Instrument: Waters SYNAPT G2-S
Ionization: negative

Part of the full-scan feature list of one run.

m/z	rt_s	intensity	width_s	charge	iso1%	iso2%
289.113	331	2.9e2	28	-	-	-
272.151	332	7.0e2	7	-	-	-
377.183	332	6.8e2	6	-	-	-
537.126	332	2.9e2	8	-	-	-
243.124	334	2.3e3	9	-	-	-
199.133	334	6.7e2	5	-	-	-
273.171	334	4.4e2	6	-	-	-
295.155	334	4.2e2	8	-	-	-
232.876	334	3.0e2	14	-	-	-
395.172	335	1.6e3	6	1	22	-
577.251	335	5.5e2	9	-	-	-
225.112	335	3.3e2	10	-	-	-
638.143	335	3.3e2	9	-	-	-
301.130	336	3.5e3	4	-	-	-
116.035	336	1.9e3	5	-	-	-
459.095	336	1.8e3	5	-	-	-
270.135	336	1.5e3	4	-	-	-
459.236	336	1.4e3	5	-	-	-
362.089	336	5.7e2	4	-	-	-
415.160	336	4.2e2	4	-	-	-
403.198	336	4.1e2	10	-	-	-
347.208	336	2.9e2	9	-	-	-
447.130	337	7.7e2	4	-	-	-
384.177	337	5.4e2	5	-	-	-
345.157	337	5.0e2	6	-	-	-
517.101	337	3.5e2	4	-	-	-
378.161	337	3.1e2	4	-	-	-
371.207	337	3.1e2	11	-	-	-
301.072	338	3.0e3	4	1	13	-
196.098	338	2.6e3	4	-	-	-
397.149	338	2.6e3	4	-	-	-
495.116	338	1.6e3	4	-	-	-
113.024	338	1.1e3	5	-	-	-
777.120	338	5.2e2	4	1	64	-
621.109	338	4.6e2	15	-	-	-
372.151	338	3.0e2	10	-	-	-
453.177	338	3.0e2	12	-	-	-
214.037	338	2.9e2	4	-	-	-
267.066	339	3.1e3	4	-	-	-
175.025	339	1.5e3	7	-	-	-
511.087	339	1.2e3	5	-	-	-
252.043	339	1.2e3	7	-	-	-
563.050	339	1.0e3	4	-	-	-
445.079	339	9.2e2	6	-	-	-
541.068	339	8.4e2	4	-	-	-
287.107	339	6.7e2	18	-	-	-
527.052	339	6.1e2	7	-	-	-
223.040	339	4.5e2	8	-	-	-
196.886	339	3.7e2	35	-	-	-
431.230	340	3.0e3	5	-	-	-
245.140	340	1.8e3	10	-	-	-
254.140	340	1.1e3	8	-	-	-
299.188	340	6.2e2	7	-	-	-
436.163	340	3.8e2	8	-	-	-
229.145	340	2.9e2	14	-	-	-
400.996	340	2.8e2	13	-	-	-
449.110	341	4.6e3	5	1	24	-
281.140	341	2.0e3	22	-	-	-
280.120	341	1.5e3	4	-	-	-
318.063	341	1.4e3	7	-	-	-
415.190	341	1.1e3	8	-	-	-
452.958	341	1.0e3	17	-	-	-
547.080	341	6.9e2	8	-	-	-
376.145	341	5.3e2	13	-	-	-
273.077	341	4.6e2	9	-	-	-
221.080	342	3.7e3	5	-	-	-
285.041	342	2.9e3	6	-	-	-
373.130	342	2.1e3	5	-	-	-
557.136	342	2.0e3	24	1	25	16
427.162	342	2.0e3	5	-	-	-
401.146	342	1.9e3	4	-	-	-
507.152	342	1.3e3	4	-	-	-
621.113	342	6.6e2	7	-	-	-
797.155	342	5.7e2	9	-	-	-
577.122	342	4.7e2	11	-	-	-
579.118	342	4.2e2	12	-	-	-
297.136	342	4.1e2	10	-	-	-
287.187	343	4.7e3	5	1	16	-
463.126	343	4.7e3	5	1	19	-
358.134	343	4.0e3	9	1	32	-
351.001	343	3.5e3	15	1	16	-
285.135	343	2.5e3	5	-	-	-
241.145	343	1.1e3	7	-	-	-
549.257	343	1.0e3	5	-	-	-
468.953	343	8.3e2	10	-	-	-
230.141	343	8.0e2	3	-	-	-
370.964	343	5.9e2	12	-	-	-
297.172	343	5.5e2	7	-	-	-
298.129	343	5.0e2	4	-	-	-
553.107	343	5.0e2	9	-	-	-
371.989	343	4.9e2	14	-	-	-
510.241	343	4.6e2	18	-	-	-
285.175	343	4.3e2	6	-	-	-
253.144	343	4.2e2	6	-	-	-
241.050	343	3.1e2	26	-	-	-
288.129	343	2.9e2	9	-	-	-
354.990	344	1.9e3	18	1	19	-
541.031	344	1.3e3	53	-	-	-
349.203	344	1.1e3	4	-	-	-
473.110	344	9.8e2	4	-	-	-
298.040	344	3.9e2	7	-	-	-
357.104	344	3.6e2	4	-	-	-
393.161	344	3.0e2	10	-	-	-
421.209	346	4.6e3	3	1	21	-
371.136	346	1.8e3	5	1	30	-
217.018	346	1.6e3	24	-	-	-
385.152	346	1.6e3	5	-	-	-
507.116	346	1.1e3	4	-	-	-
266.102	346	9.4e2	7	-	-	-
197.118	346	7.1e2	5	-	-	-
311.114	346	4.6e2	4	-	-	-
445.203	346	3.6e2	15	-	-	-
239.035	346	3.1e2	10	-	-	-
379.177	346	2.9e2	15	-	-	-
370.985	347	2.2e3	17	-	-	-
443.193	347	1.5e3	5	-	-	-
439.165	347	1.4e3	4	-	-	-
306.996	347	5.8e2	12	-	-	-
336.008	347	5.2e2	19	-	-	-
637.146	347	4.3e2	14	-	-	-
435.130	347	4.2e2	4	-	-	-
211.039	347	3.0e2	6	-	-	-
429.214	348	3.2e3	6	1	25	-
363.168	348	3.0e3	4	-	-	-
359.172	348	2.1e3	3	-	-	-
373.152	348	1.3e3	4	-	-	-
459.224	348	8.2e2	9	-	-	-
527.037	348	5.8e2	18	-	-	-
336.149	348	3.3e2	12	-	-	-
386.959	348	3.2e2	9	-	-	-
407.009	349	2.9e3	14	1	17	10
270.049	349	2.4e3	20	1	21	-
271.155	349	1.4e3	9	-	-	-
360.182	349	8.6e2	4	-	-	-
243.124	349	5.0e2	7	-	-	-
203.082	349	3.4e2	10	-	-	-
405.073	349	3.3e2	25	-	-	-
391.199	350	3.6e3	5	-	-	-
459.236	350	1.7e3	4	1	32	36
339.119	350	1.5e3	4	-	-	-
429.178	350	1.4e3	4	-	-	-
255.160	350	1.2e3	5	-	-	-
270.136	350	1.2e3	3	-	-	-
397.151	350	9.4e2	8	-	-	-
379.014	350	8.3e2	14	-	-	-
266.140	350	5.6e2	4	-	-	-
495.227	350	4.4e2	16	-	-	-
399.202	350	3.2e2	11	-	-	-
269.176	351	3.1e3	5	-	-	-
432.226	351	2.9e3	7	-	-	-
362.165	351	1.4e3	8	-	-	-
525.199	351	1.0e3	3	-	-	-
525.157	351	1.0e3	6	-	-	-
367.177	351	9.1e2	15	-	-	-
225.113	351	8.5e2	12	-	-	-
401.146	351	8.0e2	7	-	-	-
292.124	351	6.0e2	10	-	-	-
361.204	351	4.8e2	5	-	-	-
539.179	351	4.6e2	5	-	-	-
529.071	351	3.1e2	11	-	-	-
477.180	351	2.9e2	18	-	-	-
441.182	352	3.4e3	5	-	-	-
157.123	352	2.9e3	4	-	-	-
245.140	352	2.5e3	6	-	-	-
321.063	352	2.4e3	5	-	-	-
239.069	352	2.2e3	8	-	-	-
477.141	352	1.9e3	6	-	-	-
447.199	352	1.9e3	4	1	28	-
563.273	352	1.8e3	4	-	-	-
287.150	352	1.8e3	5	-	-	-
463.166	352	1.7e3	5	-	-	-
456.147	352	1.6e3	4	-	-	-
343.045	352	1.3e3	4	-	-	-
183.102	352	1.1e3	11	-	-	-
401.182	352	1.0e3	9	-	-	-
425.216	352	1.0e3	6	-	-	-
301.039	352	9.4e2	6	-	-	-
457.153	352	8.5e2	7	-	-	-
291.146	352	7.9e2	4	-	-	-
427.198	352	7.4e2	9	-	-	-
191.021	352	5.3e2	9	-	-	-
346.036	352	4.1e2	7	-	-	-
305.018	352	3.6e2	15	-	-	-
353.000	352	3.5e2	10	-	-	-
384.151	352	3.1e2	6	-	-	-
703.370	353	3.8e3	6	1	43	-
332.154	353	2.3e3	9	-	-	-
417.214	353	1.9e3	8	1	30	-
283.062	353	1.6e3	5	-	-	-
285.066	353	1.5e3	5	-	-	-
303.145	353	1.2e3	5	-	-	-
486.181	353	1.0e3	6	-	-	-
284.035	353	8.1e2	10	-	-	-
413.220	353	7.8e2	6	-	-	-
365.165	353	7.0e2	7	-	-	-
475.089	353	5.8e2	6	-	-	-
547.018	353	5.6e2	26	-	-	-
257.047	353	5.3e2	13	-	-	-
363.150	353	4.8e2	5	-	-	-
302.109	353	4.3e2	9	-	-	-
249.081	353	2.9e2	7	-	-	-
287.187	354	2.9e3	5	-	-	-
403.199	354	1.4e3	7	-	-	-
333.157	354	1.1e3	5	-	-	-
349.166	354	1.0e3	16	-	-	-
181.054	354	7.2e2	12	-	-	-
513.072	354	7.2e2	13	-	-	-
801.336	354	6.6e2	6	1	46	-
395.131	354	2.8e2	6	-	-	-
427.162	355	4.1e3	3	-	-	-
389.182	355	3.1e3	4	-	-	-
407.175	355	3.1e3	4	-	-	-
404.175	355	2.3e3	12	1	28	-
284.151	355	2.1e3	7	-	-	-
445.245	355	1.8e3	4	-	-	-
227.129	355	1.7e3	4	-	-	-
268.156	355	1.7e3	4	-	-	-
363.203	355	1.7e3	5	-	-	-
185.118	355	1.6e3	3	-	-	-
413.182	355	1.5e3	6	-	-	-
318.139	355	1.1e3	7	-	-	-
433.208	355	9.1e2	11	-	-	-
337.003	355	7.0e2	11	-	-	-
543.046	355	5.9e2	25	-	-	-
295.155	355	5.0e2	8	-	-	-
399.166	355	4.8e2	11	-	-	-
357.155	355	4.6e2	9	-	-	-
525.237	355	3.8e2	8	-	-	-
301.147	355	3.3e2	5	-	-	-
475.218	355	2.9e2	9	-	-	-
439.189	356	4.8e3	3	1	28	-
242.140	356	2.7e3	3	-	-	-
387.167	356	2.3e3	4	-	-	-
508.224	356	2.2e3	4	1	45	-
373.188	356	1.8e3	5	1	24	-
390.195	356	1.6e3	5	-	-	-
269.140	356	1.4e3	11	-	-	-
281.104	356	1.2e3	4	-	-	-
345.156	356	8.7e2	5	-	-	-
379.087	356	5.5e2	8	-	-	-
395.045	356	5.0e2	12	-	-	-
421.208	356	4.0e2	8	-	-	-
339.018	356	2.8e2	10	-	-	-
175.024	358	4.4e3	4	-	-	-
303.218	358	2.9e3	4	-	-	-
285.080	358	2.3e3	8	1	17	-
677.306	358	2.2e3	5	-	-	-
113.024	358	1.8e3	4	-	-	-
453.178	358	1.7e3	4	-	-	-
797.160	358	1.7e3	10	1	46	-
425.182	358	1.0e3	10	-	-	-
1103.536	358	1.0e3	4	-	-	-
395.173	358	5.7e2	13	-	-	-
411.167	358	5.5e2	12	-	-	-
493.139	358	4.0e2	7	-	-	-
573.129	358	4.0e2	12	-	-	-
267.124	359	2.3e3	4	-	-	-
299.056	359	2.1e3	5	-	-	-
553.104	359	1.9e3	16	1	25	-
240.124	359	1.4e3	4	-	-	-
654.302	359	1.1e3	4	-	-	-
321.091	359	1.1e3	9	-	-	-
359.172	359	1.1e3	7	-	-	-
331.137	359	5.3e2	7	-	-	-
315.181	359	3.7e2	25	-	-	-
283.118	359	3.6e2	7	-	-	-
199.134	360	4.6e3	7	-	-	-
403.162	360	3.8e3	4	-	-	-
332.117	360	3.7e3	6	1	17	-
155.107	360	1.7e3	5	-	-	-
285.170	360	1.7e3	5	-	-	-
378.160	360	1.0e3	8	-	-	-
669.306	360	9.4e2	4	-	-	-
361.187	360	8.0e2	5	-	-	-
397.187	360	7.8e2	9	-	-	-
386.164	360	7.1e2	15	-	-	-
423.076	360	6.9e2	7	-	-	-
443.229	360	5.8e2	5	-	-	-
425.145	360	5.5e2	3	-	-	-
330.138	360	5.5e2	11	-	-	-
162.023	360	4.6e2	13	-	-	-
365.199	360	3.0e2	7	-	-	-
250.112	361	4.6e3	7	-	-	-
281.139	361	4.2e3	10	-	-	-
364.180	361	3.1e3	4	1	16	-
197.155	361	2.9e3	5	-	-	-
251.096	361	1.2e3	8	-	-	-
288.127	361	1.0e3	9	-	-	-
367.049	361	9.2e2	5	-	-	-
507.153	361	7.7e2	8	-	-	-
267.160	361	7.7e2	4	-	-	-
263.005	361	7.5e2	5	-	-	-
461.110	361	7.5e2	3	-	-	-
199.098	361	6.6e2	6	-	-	-
405.215	361	6.2e2	10	-	-	-
455.192	361	6.1e2	11	-	-	-
459.190	361	5.6e2	5	-	-	-
555.119	361	5.6e2	11	-	-	-
297.136	361	5.5e2	8	-	-	-
339.038	361	5.1e2	14	-	-	-
199.996	361	4.5e2	17	-	-	-
336.148	361	4.1e2	5	-	-	-
355.139	361	2.9e2	8	-	-	-
514.075	361	2.8e2	12	-	-	-
346.134	362	4.0e3	5	-	-	-
409.187	362	2.3e3	5	-	-	-
230.139	362	2.0e3	3	-	-	-
200.129	362	1.8e3	3	-	-	-
268.156	362	1.7e3	4	-	-	-
463.126	362	1.5e3	6	-	-	-
364.998	362	1.5e3	7	-	-	-
273.171	362	1.0e3	6	-	-	-
463.162	362	9.5e2	5	-	-	-
397.098	362	8.5e2	4	-	-	-
392.993	362	8.1e2	4	-	-	-
291.092	362	8.0e2	5	-	-	-
342.138	362	7.2e2	9	-	-	-
559.113	362	5.9e2	11	-	-	-
116.928	362	5.4e2	15	-	-	-
344.154	362	5.1e2	9	-	-	-
262.111	362	4.9e2	3	-	-	-
379.176	362	4.4e2	13	-	-	-
164.071	362	4.1e2	15	-	-	-
271.061	362	3.9e2	4	-	-	-
266.139	362	3.7e2	8	-	-	-
431.229	363	2.8e3	4	-	-	-
495.224	363	2.4e3	5	-	-	-
432.226	363	1.7e3	4	-	-	-
255.160	363	1.5e3	5	-	-	-
377.182	363	7.3e2	7	-	-	-
447.130	364	4.0e3	4	-	-	-
385.187	364	2.1e3	4	-	-	-
457.207	364	1.5e3	8	-	-	-
270.171	364	7.1e2	9	-	-	-
435.011	365	1.5e3	3	-	-	-
435.248	365	1.5e3	4	-	-	-
434.963	365	1.3e3	5	-	-	-
256.156	365	1.1e3	4	-	-	-
434.908	365	8.3e2	6	-	-	-
441.120	365	7.9e2	7	-	-	-
684.915	365	7.2e2	6	-	-	-
435.062	365	6.9e2	6	-	-	-
441.079	365	6.4e2	7	-	-	-
693.338	365	6.1e2	4	-	-	-
435.225	365	4.8e2	8	-	-	-
438.953	366	2.2e3	6	-	-	-
698.309	366	2.0e3	6	-	-	-
439.154	366	1.7e3	7	-	-	-
435.126	366	9.4e2	4	-	-	-
435.165	366	4.9e2	6	-	-	-
213.113	367	3.2e3	7	-	-	-
438.784	367	1.3e3	5	3	110	-
438.841	367	1.1e3	10	-	-	-
438.110	367	9.9e2	6	-	-	-
690.325	367	9.8e2	5	3	103	-
909.301	367	9.5e2	7	-	-	-
689.833	367	9.3e2	6	3	89	-
439.021	367	8.9e2	7	-	-	-
909.822	367	6.3e2	6	-	-	-
908.782	367	5.0e2	6	3	121	-
439.051	368	1.8e3	4	-	-	-
437.904	368	1.3e3	4	-	-	-
437.922	368	1.3e3	8	-	-	-
437.874	368	1.2e3	6	-	-	-
438.716	368	1.2e3	5	-	-	-
690.347	368	1.1e3	5	-	-	-
438.852	368	1.1e3	7	3	94	-
439.128	368	1.0e3	7	-	-	-
438.732	368	1.0e3	7	3	98	-
439.317	368	9.9e2	6	-	-	-
437.979	368	9.8e2	7	3	57	-
909.343	368	9.6e2	5	-	-	-
689.869	368	9.2e2	5	3	101	-
909.746	368	9.2e2	6	-	-	-
689.940	368	9.2e2	6	3	95	-
688.961	368	8.2e2	4	-	-	-
439.030	368	8.1e2	8	-	-	-
437.807	368	7.4e2	6	2	76	-
909.087	368	7.2e2	5	2	136	-
690.140	368	7.1e2	7	-	-	-
690.099	368	7.0e2	4	-	-	-
439.265	368	7.0e2	6	-	-	-
690.582	368	7.0e2	4	-	-	-
437.761	368	6.8e2	5	-	-	-
437.697	368	6.5e2	5	-	-	-
688.726	368	6.5e2	6	-	-	-
909.774	368	5.9e2	6	3	142	-
909.055	368	5.7e2	5	2	142	-
438.237	368	5.2e2	5	-	-	-
439.559	368	4.8e2	8	-	-	-
688.428	368	4.2e2	6	-	-	-
439.288	370	2.0e3	5	-	-	-
438.003	370	1.4e3	5	-	-	-
437.856	370	1.2e3	4	3	53	-
690.309	370	1.2e3	9	2	72	-
688.847	370	1.2e3	5	-	-	-
439.217	370	1.2e3	5	-	-	-
438.996	370	1.2e3	6	-	-	-
437.959	370	1.1e3	7	-	-	-
439.097	370	1.1e3	7	-	-	-
